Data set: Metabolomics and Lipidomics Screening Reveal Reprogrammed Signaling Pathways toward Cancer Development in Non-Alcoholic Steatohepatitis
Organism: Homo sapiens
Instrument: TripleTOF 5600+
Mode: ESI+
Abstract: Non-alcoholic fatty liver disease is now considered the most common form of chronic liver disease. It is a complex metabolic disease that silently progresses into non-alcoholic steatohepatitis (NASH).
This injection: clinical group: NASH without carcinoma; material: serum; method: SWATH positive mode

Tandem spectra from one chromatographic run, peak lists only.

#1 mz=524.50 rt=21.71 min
- 149.059:578
- 167.070:325
- 184.072:616
- 281.052:1000
- 282.050:336
- 419.353:764
- 475.415:901
- 476.413:411
- 503.343:403
- 505.331:294
- 508.580:250
- 519.142:389
- 522.363:271
- 522.597:559

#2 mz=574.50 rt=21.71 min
- 104.107:112
- 184.074:309
- 515.311:60
- 531.285:91
- 534.392:120
- 550.630:157
- 551.627:77
- 552.403:1000
- 553.407:417
- 554.407:116
- 562.330:79
- 563.278:48
- 569.432:90
- 570.445:72

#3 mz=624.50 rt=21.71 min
- 355.069:614
- 356.070:292
- 499.234:230
- 601.476:224
- 606.449:598
- 607.453:490
- 609.447:224
- 610.182:1000
- 611.177:686
- 611.352:433
- 612.180:677
- 613.178:204
- 616.449:230
- 621.417:259

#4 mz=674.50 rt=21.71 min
- 267.125:283
- 323.187:426
- 365.190:455
- 381.161:879
- 489.246:340
- 527.301:394
- 545.313:719
- 546.315:319
- 601.371:392
- 651.462:375
- 657.430:287
- 663.447:1000
- 664.453:566
- 665.450:279

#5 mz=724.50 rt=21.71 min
- 184.074:1000
- 185.079:115
- 381.161:61
- 590.353:58
- 701.402:54
- 702.552:52
- 703.575:412
- 704.575:190
- 705.584:155
- 706.543:94
- 707.370:81
- 717.572:51
- 718.556:106
- 719.564:80

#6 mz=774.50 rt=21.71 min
- 184.074:498
- 739.467:108
- 756.556:318
- 757.559:203
- 758.567:195
- 759.572:123
- 760.583:1000
- 761.589:521
- 762.591:157
- 767.544:289
- 768.566:225
- 769.563:199
- 770.557:181
- 772.547:123

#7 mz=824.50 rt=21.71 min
- 184.072:266
- 785.451:117
- 804.549:135
- 805.550:108
- 806.563:1000
- 807.566:617
- 808.574:289
- 810.593:306
- 811.604:185
- 812.612:113
- 818.508:107
- 820.521:368
- 821.528:201
- 822.535:169

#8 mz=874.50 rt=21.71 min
- 575.501:351
- 599.501:1000
- 600.509:599
- 603.533:290
- 806.573:381
- 850.560:629
- 851.562:420
- 852.565:350
- 858.555:406
- 860.533:444
- 861.535:306
- 868.525:330
- 870.543:443
- 872.551:666

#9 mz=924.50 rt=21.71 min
- 590.355:482
- 625.514:949
- 626.523:517
- 627.528:941
- 844.522:828
- 902.483:1000
- 903.493:581
- 904.500:568
- 907.523:525
- 909.549:570
- 918.457:473
- 919.467:843
- 920.464:500
- 924.504:604

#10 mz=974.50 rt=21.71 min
- 590.355:380
- 767.538:316
- 798.518:338
- 820.504:327
- 844.521:1000
- 845.516:524
- 953.415:351
- 957.620:296
- 959.393:352
- 960.425:335
- 961.477:567
- 963.473:664
- 964.474:560
- 968.425:354

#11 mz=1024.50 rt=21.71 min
- 590.362:860
- 767.540:569
- 798.543:500
- 820.525:603
- 844.516:843
- 848.548:448
- 1001.473:449
- 1003.453:525
- 1007.390:863
- 1012.636:540
- 1018.391:469
- 1020.412:578
- 1021.410:1000
- 1022.751:582

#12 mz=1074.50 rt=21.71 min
- 590.357:652
- 591.364:484
- 798.527:689
- 800.543:723
- 830.513:464
- 844.520:1000
- 845.514:490
- 1051.153:643
- 1051.369:564
- 1058.584:467
- 1064.683:487
- 1067.648:608
- 1068.350:549
- 1069.325:486

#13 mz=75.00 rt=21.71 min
- 51.023:41
- 53.001:115
- 53.037:35
- 54.000:31
- 59.048:1000
- 60.046:79
- 61.034:61
- 65.037:27
- 69.044:155
- 70.063:63

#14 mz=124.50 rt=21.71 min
- 58.066:659
- 59.049:1000
- 65.039:406
- 73.066:153
- 77.039:220
- 79.054:159
- 80.050:140
- 108.080:181
- 114.092:171
- 118.086:719
- 120.081:137
- 121.028:310
- 121.093:167
- 122.101:187

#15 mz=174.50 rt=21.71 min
- 57.070:81
- 93.064:66
- 102.092:116
- 112.896:86
- 118.086:67
- 135.100:96
- 142.070:83
- 149.026:287
- 157.091:86
- 158.155:1000
- 159.162:143
- 162.118:66
- 163.128:97
- 170.098:105

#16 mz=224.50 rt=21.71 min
- 112.895:176
- 135.115:141
- 141.002:167
- 145.100:146
- 149.023:1000
- 159.065:309
- 177.055:139
- 203.137:132
- 205.157:897
- 206.162:204
- 214.089:163
- 217.105:193
- 219.173:326
- 220.181:219

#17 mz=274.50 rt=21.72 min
- 57.071:38
- 121.027:35
- 149.023:1000
- 150.027:179
- 201.047:21
- 205.084:78
- 256.299:58
- 270.279:63

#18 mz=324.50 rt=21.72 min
- 57.069:136
- 71.085:111
- 112.895:115
- 147.079:209
- 151.096:131
- 239.237:258
- 279.231:194
- 304.299:208
- 305.247:473
- 311.260:204
- 312.362:837
- 313.272:1000
- 313.367:261
- 314.276:258

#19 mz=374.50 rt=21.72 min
- 112.897:210
- 132.102:218
- 149.023:1000
- 195.122:258
- 333.302:240
- 338.338:393
- 353.267:880
- 354.332:318
- 365.183:899
- 366.188:226
- 368.394:217
- 369.239:245
- 370.349:231
- 371.252:289

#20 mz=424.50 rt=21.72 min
- 129.017:296
- 133.085:311
- 149.022:305
- 182.079:267
- 185.080:325
- 239.151:332
- 381.314:289
- 403.320:250
- 411.309:244
- 413.239:252
- 415.280:573
- 417.334:1000
- 421.348:844
- 422.358:300

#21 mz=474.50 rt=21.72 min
- 283.176:429
- 341.015:625
- 411.313:329
- 419.345:304
- 429.089:397
- 429.323:796
- 430.089:325
- 445.122:531
- 454.383:312
- 459.303:661
- 463.360:324
- 465.371:657
- 469.322:1000
- 470.334:323

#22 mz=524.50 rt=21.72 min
- 149.058:552
- 167.069:300
- 184.073:601
- 281.051:798
- 282.050:291
- 419.352:926
- 420.353:278
- 475.412:1000
- 476.416:332
- 503.108:269
- 503.324:505
- 506.352:285
- 507.297:292
- 522.590:456

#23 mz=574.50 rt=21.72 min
- 104.105:102
- 184.072:282
- 515.305:61
- 531.280:88
- 534.390:103
- 550.628:164
- 551.628:92
- 552.400:1000
- 553.405:397
- 554.405:117
- 562.328:73
- 563.267:54
- 569.433:129
- 570.437:88

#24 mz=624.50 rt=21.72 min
- 355.072:762
- 356.070:263
- 600.507:353
- 603.531:322
- 606.450:579
- 607.442:518
- 609.474:280
- 610.187:1000
- 611.189:503
- 611.362:288
- 612.184:491
- 614.483:364
- 615.467:322
- 621.398:253

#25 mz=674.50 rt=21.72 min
- 184.073:208
- 323.185:221
- 365.184:182
- 381.159:334
- 527.304:243
- 545.312:474
- 590.355:214
- 601.372:236
- 607.399:250
- 651.463:214
- 657.436:190
- 663.452:1000
- 664.458:400
- 665.459:240

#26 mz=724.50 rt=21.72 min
- 184.074:1000
- 185.076:132
- 590.362:52
- 682.459:57
- 701.562:39
- 702.536:42
- 703.579:439
- 704.578:199
- 705.588:137
- 706.561:120
- 707.516:88
- 717.594:46
- 718.574:46
- 719.554:62

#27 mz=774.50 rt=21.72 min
- 184.072:548
- 739.464:114
- 756.554:377
- 757.557:188
- 758.569:215
- 759.572:118
- 760.584:1000
- 761.588:530
- 762.595:162
- 767.544:302
- 768.563:271
- 769.562:202
- 770.560:158
- 772.568:104

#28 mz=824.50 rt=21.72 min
- 184.072:275
- 785.451:118
- 804.554:148
- 806.566:1000
- 807.570:624
- 808.576:288
- 809.579:102
- 810.597:302
- 811.605:189
- 812.605:139
- 818.511:96
- 820.525:370
- 821.526:187
- 822.534:171

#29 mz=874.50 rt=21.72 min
- 599.506:984
- 600.504:487
- 627.537:415
- 806.567:503
- 850.570:1000
- 851.566:802
- 852.555:377
- 856.578:376
- 857.552:556
- 858.558:457
- 860.524:521
- 868.513:442
- 870.539:607
- 872.542:780

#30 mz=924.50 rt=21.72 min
- 590.360:432
- 625.524:616
- 627.524:580
- 844.523:1000
- 845.525:458
- 901.525:424
- 902.525:468
- 903.498:701
- 907.524:629
- 909.535:534
- 918.461:424
- 919.465:873
- 921.501:445
- 924.513:638

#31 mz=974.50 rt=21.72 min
- 590.366:371
- 798.561:290
- 799.549:407
- 820.525:631
- 823.554:251
- 824.550:277
- 844.523:667
- 845.534:606
- 958.177:271
- 961.465:583
- 962.458:627
- 963.457:1000
- 964.471:831
- 966.490:301

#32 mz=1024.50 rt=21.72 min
- 590.353:1000
- 767.531:551
- 798.553:562
- 799.511:541
- 820.542:967
- 844.519:924
- 965.474:533
- 1002.328:567
- 1009.398:713
- 1011.407:649
- 1012.894:503
- 1020.402:528
- 1021.432:762
- 1022.392:681

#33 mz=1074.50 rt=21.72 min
- 590.357:1000
- 767.534:569
- 768.551:418
- 794.508:442
- 820.522:640
- 844.531:862
- 845.545:593
- 848.553:509
- 1050.712:700
- 1051.368:508
- 1054.370:589
- 1056.459:395
- 1065.021:509
- 1068.655:987

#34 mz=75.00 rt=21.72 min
- 53.001:163
- 53.037:91
- 58.029:24
- 58.867:34
- 59.048:1000
- 60.045:101
- 61.032:116
- 65.038:50
- 69.044:159
- 70.063:45
- 72.080:73
- 73.063:32

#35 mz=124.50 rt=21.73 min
- 58.065:447
- 59.050:733
- 59.072:198
- 65.039:506
- 72.082:194
- 73.066:223
- 77.040:163
- 91.056:234
- 108.079:181
- 109.012:168
- 118.088:1000
- 121.029:409
- 121.086:151
- 122.098:253

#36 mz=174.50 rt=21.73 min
- 57.070:89
- 102.092:191
- 112.896:60
- 115.056:55
- 135.045:72
- 135.099:91
- 149.024:336
- 152.146:53
- 156.079:72
- 158.098:64
- 158.154:1000
- 159.158:129
- 163.040:76
- 170.099:91

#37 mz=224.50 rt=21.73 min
- 57.070:130
- 95.084:138
- 112.894:139
- 135.114:130
- 141.001:168
- 149.022:1000
- 173.082:154
- 195.133:129
- 205.159:428
- 214.089:131
- 217.108:144
- 219.172:193
- 220.179:182
- 222.116:129

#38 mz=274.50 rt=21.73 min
- 57.069:39
- 121.026:41
- 149.022:1000
- 150.025:131
- 201.045:22
- 205.085:68
- 256.297:96
- 270.276:74

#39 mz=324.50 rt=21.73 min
- 57.071:110
- 71.086:86
- 112.896:94
- 147.082:85
- 151.097:111
- 239.239:250
- 304.306:104
- 305.249:212
- 306.256:86
- 311.255:171
- 312.366:580
- 313.275:1000
- 313.370:141
- 314.281:246

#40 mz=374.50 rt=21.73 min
- 133.088:171
- 149.024:493
- 195.124:244
- 338.341:235
- 353.269:1000
- 354.272:268
- 354.334:223
- 363.308:152
- 365.188:541
- 366.191:131
- 368.314:166
- 369.244:515
- 370.334:111
- 371.251:177

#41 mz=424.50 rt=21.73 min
- 112.895:268
- 182.084:298
- 185.081:394
- 239.150:373
- 329.161:293
- 381.313:315
- 403.233:267
- 407.336:321
- 411.309:317
- 415.286:852
- 416.303:382
- 417.340:799
- 421.353:1000
- 422.354:269

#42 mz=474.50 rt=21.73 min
- 188.070:265
- 341.021:487
- 411.310:260
- 419.350:257
- 429.089:505
- 429.322:767
- 445.118:406
- 446.123:257
- 451.339:258
- 459.301:657
- 465.381:286
- 467.335:281
- 469.324:1000
- 470.323:307

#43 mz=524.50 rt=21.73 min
- 149.058:629
- 167.069:329
- 184.073:441
- 281.051:735
- 419.351:863
- 420.352:238
- 475.412:1000
- 476.418:342
- 503.326:453
- 507.296:294
- 508.573:187
- 510.375:238
- 519.135:326
- 522.594:402

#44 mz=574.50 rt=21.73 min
- 104.106:101
- 184.073:280
- 515.310:55
- 531.285:93
- 534.391:110
- 550.627:195
- 551.627:98
- 552.400:1000
- 553.406:464
- 554.406:116
- 562.324:84
- 563.259:121
- 569.433:151
- 570.442:95

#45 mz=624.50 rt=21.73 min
- 355.072:715
- 356.073:287
- 600.505:309
- 605.436:224
- 606.445:661
- 607.461:485
- 609.458:361
- 610.190:1000
- 611.189:620
- 611.372:268
- 612.182:537
- 613.185:263
- 619.391:218
- 621.402:250

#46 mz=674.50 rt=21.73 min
- 184.073:294
- 353.265:262
- 365.189:257
- 381.159:286
- 429.089:246
- 489.249:274
- 545.315:523
- 601.372:285
- 651.467:490
- 657.444:319
- 659.404:294
- 663.448:1000
- 664.457:663
- 665.447:317

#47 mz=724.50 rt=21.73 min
- 184.072:1000
- 185.075:102
- 590.353:56
- 682.462:55
- 701.399:79
- 703.572:419
- 704.575:216
- 705.588:186
- 706.543:112
- 707.512:136
- 708.494:75
- 718.565:75
- 719.559:67
- 722.534:59

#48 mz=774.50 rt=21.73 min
- 184.072:534
- 756.553:349
- 757.555:198
- 758.566:227
- 759.572:117
- 760.584:1000
- 761.587:546
- 762.591:171
- 767.545:254
- 768.571:249
- 769.565:189
- 770.549:164
- 771.540:111
- 772.566:112

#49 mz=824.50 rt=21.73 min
- 184.074:277
- 785.454:111
- 804.557:129
- 806.570:1000
- 807.573:600
- 808.579:295
- 809.582:104
- 810.601:309
- 811.608:194
- 812.618:130
- 818.513:78
- 820.530:382
- 821.530:195
- 822.541:151

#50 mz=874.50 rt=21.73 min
- 599.505:995
- 600.513:549
- 798.544:482
- 850.573:1000
- 851.565:786
- 852.578:536
- 856.510:426
- 858.550:676
- 859.532:448
- 860.534:511
- 868.534:434
- 869.546:520
- 870.549:470
- 872.557:874

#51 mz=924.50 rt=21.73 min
- 590.359:298
- 625.517:997
- 626.518:603
- 627.536:1000
- 628.536:521
- 844.515:534
- 902.497:478
- 903.499:338
- 907.537:474
- 909.547:295
- 918.473:316
- 919.463:605
- 921.471:311
- 924.504:488

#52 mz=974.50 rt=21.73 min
- 590.354:370
- 798.536:226
- 820.523:326
- 824.556:259
- 844.520:635
- 845.523:455
- 846.529:204
- 959.634:216
- 960.441:329
- 961.450:634
- 962.461:658
- 963.465:1000
- 964.463:261
- 965.504:323

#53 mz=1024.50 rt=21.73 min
- 590.364:779
- 741.538:489
- 798.548:657
- 820.517:499
- 821.530:584
- 844.518:813
- 845.524:506
- 1003.408:514
- 1005.382:915
- 1009.402:1000
- 1014.719:611
- 1016.644:515
- 1020.439:854
- 1021.426:628

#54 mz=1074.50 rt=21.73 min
- 590.354:627
- 741.538:457
- 798.544:724
- 800.556:553
- 820.527:850
- 821.533:432
- 822.543:448
- 844.520:716
- 845.546:522
- 965.517:449
- 1052.356:1000
- 1055.363:471
- 1058.451:453
- 1068.682:587

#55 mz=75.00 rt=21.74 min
- 52.030:39
- 53.002:131
- 53.037:47
- 56.050:41
- 59.048:1000
- 60.045:112
- 60.078:35
- 61.028:51
- 61.041:23
- 65.037:57
- 69.043:159
- 70.065:57
- 73.061:21

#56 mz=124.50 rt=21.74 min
- 58.065:600
- 59.049:735
- 59.072:244
- 60.047:145
- 65.039:522
- 72.081:196
- 73.065:218
- 106.066:142
- 108.084:158
- 109.013:144
- 118.088:1000
- 120.085:151
- 121.029:259
- 122.096:185

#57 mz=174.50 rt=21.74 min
- 57.069:82
- 93.063:64
- 102.090:122
- 107.081:67
- 121.083:63
- 131.074:61
- 135.098:66
- 149.025:264
- 152.146:92
- 158.094:77
- 158.154:1000
- 159.157:131
- 170.096:110
- 172.106:79

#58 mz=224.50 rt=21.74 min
- 57.070:153
- 95.083:143
- 129.067:171
- 145.103:165
- 149.023:1000
- 158.027:158
- 159.064:229
- 173.083:146
- 205.157:618
- 214.090:138
- 217.105:222
- 219.173:326
- 220.183:290
- 222.114:220

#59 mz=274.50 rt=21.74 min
- 57.071:25
- 121.030:33
- 149.023:1000
- 150.026:92
- 201.048:31
- 205.085:65
- 256.299:65
- 270.277:62

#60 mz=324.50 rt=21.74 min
- 57.071:78
- 71.085:72
- 95.086:60
- 119.087:51
- 239.237:261
- 240.240:65
- 257.249:59
- 279.235:65
- 305.247:92
- 311.259:86
- 312.364:141
- 313.275:1000
- 313.366:59
- 314.276:255

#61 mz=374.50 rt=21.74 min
- 149.025:274
- 337.310:99
- 338.344:115
- 345.278:132
- 353.268:1000
- 354.273:285
- 354.338:103
- 355.271:93
- 357.161:85
- 365.188:190
- 368.320:105
- 369.244:419
- 370.245:127
- 371.252:97

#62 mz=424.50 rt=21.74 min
- 129.017:780
- 149.021:483
- 182.081:484
- 185.079:697
- 239.147:724
- 403.229:653
- 407.343:714
- 411.315:489
- 413.226:552
- 414.303:483
- 415.282:708
- 416.311:532
- 417.329:1000
- 421.348:893

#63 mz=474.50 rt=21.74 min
- 188.072:378
- 205.099:285
- 341.019:463
- 411.316:282
- 429.090:336
- 429.322:750
- 430.332:257
- 445.121:446
- 451.356:281
- 459.305:634
- 463.344:361
- 465.374:349
- 469.329:1000
- 470.328:388

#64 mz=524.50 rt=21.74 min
- 149.059:429
- 167.069:270
- 184.074:386
- 281.053:698
- 419.350:823
- 420.354:232
- 475.413:1000
- 476.414:326
- 503.106:211
- 503.330:223
- 507.315:306
- 510.389:203
- 519.143:210
- 522.601:331

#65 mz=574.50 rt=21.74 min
- 104.106:103
- 184.074:288
- 531.283:100
- 534.393:102
- 550.628:221
- 551.630:107
- 552.403:1000
- 553.407:409
- 554.404:96
- 562.329:88
- 563.263:172
- 564.267:63
- 569.436:139
- 570.443:92

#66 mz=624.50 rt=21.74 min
- 355.070:649
- 356.070:201
- 600.496:350
- 601.497:199
- 605.432:257
- 606.449:551
- 607.454:381
- 609.449:385
- 610.183:1000
- 611.183:655
- 611.364:288
- 612.181:410
- 614.476:238
- 621.411:282

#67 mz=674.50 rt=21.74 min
- 184.072:340
- 353.265:828
- 429.091:256
- 527.293:290
- 545.313:511
- 607.389:295
- 651.453:302
- 652.453:310
- 657.424:351
- 658.516:322
- 661.424:257
- 663.444:1000
- 664.449:730
- 665.447:485

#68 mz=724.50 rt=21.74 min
- 184.072:1000
- 185.075:127
- 682.449:60
- 701.395:73
- 703.572:445
- 704.577:241
- 705.573:229
- 706.518:142
- 707.505:246
- 708.504:150
- 709.501:78
- 717.582:73
- 718.572:87
- 719.566:75

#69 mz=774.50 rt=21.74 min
- 184.072:526
- 185.075:92
- 756.550:365
- 757.555:179
- 758.563:226
- 759.574:126
- 760.581:1000
- 761.585:554
- 762.588:156
- 767.543:214
- 768.561:228
- 769.557:177
- 770.559:165
- 772.575:115

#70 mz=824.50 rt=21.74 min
- 184.074:271
- 785.456:89
- 804.557:131
- 806.571:1000
- 807.577:600
- 808.581:244
- 809.583:88
- 810.602:276
- 811.609:166
- 812.616:113
- 818.517:70
- 820.530:281
- 821.531:148
- 822.544:126

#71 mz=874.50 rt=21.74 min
- 575.502:258
- 599.500:1000
- 600.504:364
- 603.533:308
- 798.531:328
- 850.564:615
- 851.556:369
- 854.547:288
- 859.563:278
- 860.527:376
- 868.513:329
- 869.545:277
- 870.537:318
- 872.530:589

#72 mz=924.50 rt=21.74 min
- 625.521:1000
- 626.522:394
- 627.529:944
- 628.534:583
- 844.507:427
- 901.500:354
- 902.509:587
- 903.526:582
- 907.526:420
- 908.527:338
- 919.475:515
- 920.464:578
- 921.475:375
- 924.507:495

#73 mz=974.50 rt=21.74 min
- 590.360:441
- 767.535:478
- 820.531:486
- 844.521:1000
- 845.513:405
- 848.555:308
- 951.527:345
- 957.592:318
- 958.576:297
- 959.463:347
- 961.451:911
- 962.458:394
- 963.468:997
- 964.474:451

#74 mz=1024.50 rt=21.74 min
- 485.304:674
- 590.355:962
- 798.560:612
- 820.518:856
- 821.541:658
- 824.548:621
- 844.513:890
- 849.591:626
- 963.465:611
- 1009.357:886
- 1013.711:685
- 1021.395:674
- 1022.356:713
- 1022.744:1000

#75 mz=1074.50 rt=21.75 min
- 798.550:709
- 844.523:1000
- 845.542:694
- 935.432:588
- 1052.370:529
- 1054.370:488
- 1056.375:604
- 1059.432:681
- 1059.651:452
- 1060.427:513
- 1064.695:453
- 1067.630:987
- 1072.358:458
- 1072.733:516

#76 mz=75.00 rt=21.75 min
- 51.024:33
- 53.003:125
- 53.039:92
- 54.002:29
- 55.054:40
- 57.061:26
- 59.050:1000
- 60.046:133
- 60.081:35
- 61.029:108
- 61.055:22
- 65.037:87
- 69.044:153
- 70.065:33

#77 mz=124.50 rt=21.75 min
- 58.064:453
- 59.050:877
- 59.072:227
- 65.038:656
- 73.065:309
- 77.037:242
- 91.054:180
- 106.065:235
- 107.073:215
- 109.010:321
- 114.091:244
- 118.087:1000
- 121.029:540
- 122.095:286

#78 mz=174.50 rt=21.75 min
- 57.069:86
- 73.064:83
- 102.091:137
- 112.893:90
- 117.060:76
- 130.066:76
- 149.021:250
- 150.027:86
- 152.141:75
- 157.096:73
- 158.153:1000
- 159.157:93
- 162.094:95
- 170.098:86

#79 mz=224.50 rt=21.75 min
- 73.066:145
- 112.897:167
- 119.087:139
- 145.101:183
- 149.025:1000
- 159.068:263
- 177.057:179
- 205.161:875
- 214.092:141
- 217.113:247
- 218.125:131
- 219.176:211
- 220.185:264
- 222.114:207

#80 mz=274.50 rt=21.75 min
- 57.070:39
- 121.030:36
- 149.025:1000
- 150.027:145
- 205.086:57
- 256.302:71
- 270.284:58

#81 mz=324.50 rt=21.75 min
- 57.069:99
- 71.085:87
- 81.070:49
- 85.100:49
- 95.085:70
- 109.101:46
- 123.117:49
- 239.237:330
- 240.240:83
- 257.247:81
- 312.363:134
- 313.274:1000
- 314.278:554
- 315.279:52

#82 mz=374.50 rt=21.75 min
- 149.023:170
- 338.335:62
- 345.278:80
- 353.265:1000
- 354.268:270
- 354.339:70
- 355.275:80
- 357.158:126
- 362.284:55
- 365.184:111
- 368.382:80
- 369.236:354
- 370.243:83
- 370.352:64

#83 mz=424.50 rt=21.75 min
- 112.894:435
- 129.018:485
- 185.079:626
- 239.147:605
- 381.305:403
- 387.279:402
- 401.249:460
- 407.340:440
- 411.306:581
- 414.303:451
- 415.289:1000
- 417.334:835
- 419.338:422
- 421.347:897

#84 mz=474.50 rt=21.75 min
- 188.072:353
- 205.099:296
- 341.018:608
- 411.314:319
- 429.094:478
- 429.321:657
- 445.119:534
- 446.126:240
- 459.307:680
- 460.314:217
- 462.149:209
- 463.364:257
- 465.340:261
- 469.321:1000

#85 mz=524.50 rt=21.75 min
- 149.061:555
- 167.072:352
- 184.075:442
- 281.054:776
- 282.052:312
- 419.352:949
- 475.417:1000
- 476.417:405
- 503.109:327
- 503.329:439
- 506.362:290
- 507.299:306
- 519.145:327
- 522.596:380

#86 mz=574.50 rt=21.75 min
- 104.107:89
- 184.074:273
- 531.284:67
- 534.391:104
- 550.629:202
- 551.631:92
- 552.404:1000
- 553.408:438
- 554.407:100
- 562.330:72
- 563.268:228
- 564.266:103
- 569.433:169
- 570.440:97

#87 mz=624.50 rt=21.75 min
- 221.083:233
- 355.069:848
- 356.064:410
- 600.495:263
- 603.532:264
- 605.424:283
- 606.444:641
- 607.460:343
- 609.460:279
- 610.180:1000
- 611.182:745
- 611.355:417
- 612.178:600
- 621.409:277

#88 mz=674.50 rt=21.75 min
- 184.072:253
- 353.264:1000
- 369.240:327
- 413.309:231
- 429.084:222
- 545.306:262
- 590.358:248
- 651.458:401
- 651.527:277
- 658.511:241
- 659.382:243
- 663.447:908
- 664.449:558
- 665.447:337

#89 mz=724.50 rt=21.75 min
- 184.072:1000
- 185.075:122
- 701.413:49
- 703.575:412
- 704.571:231
- 705.589:160
- 706.531:161
- 707.501:352
- 708.500:139
- 709.499:75
- 717.570:68
- 718.551:65
- 721.529:68
- 722.536:54

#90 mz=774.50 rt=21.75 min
- 184.073:520
- 185.077:108
- 756.551:356
- 757.555:176
- 758.572:200
- 759.577:117
- 760.585:1000
- 761.589:477
- 762.593:180
- 767.547:250
- 768.566:255
- 769.568:187
- 770.567:134
- 772.568:115

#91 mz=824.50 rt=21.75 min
- 184.073:272
- 785.449:83
- 804.554:123
- 805.555:82
- 806.564:1000
- 807.570:661
- 808.574:271
- 809.577:86
- 810.598:315
- 811.599:199
- 812.611:131
- 820.524:300
- 821.526:163
- 822.534:116
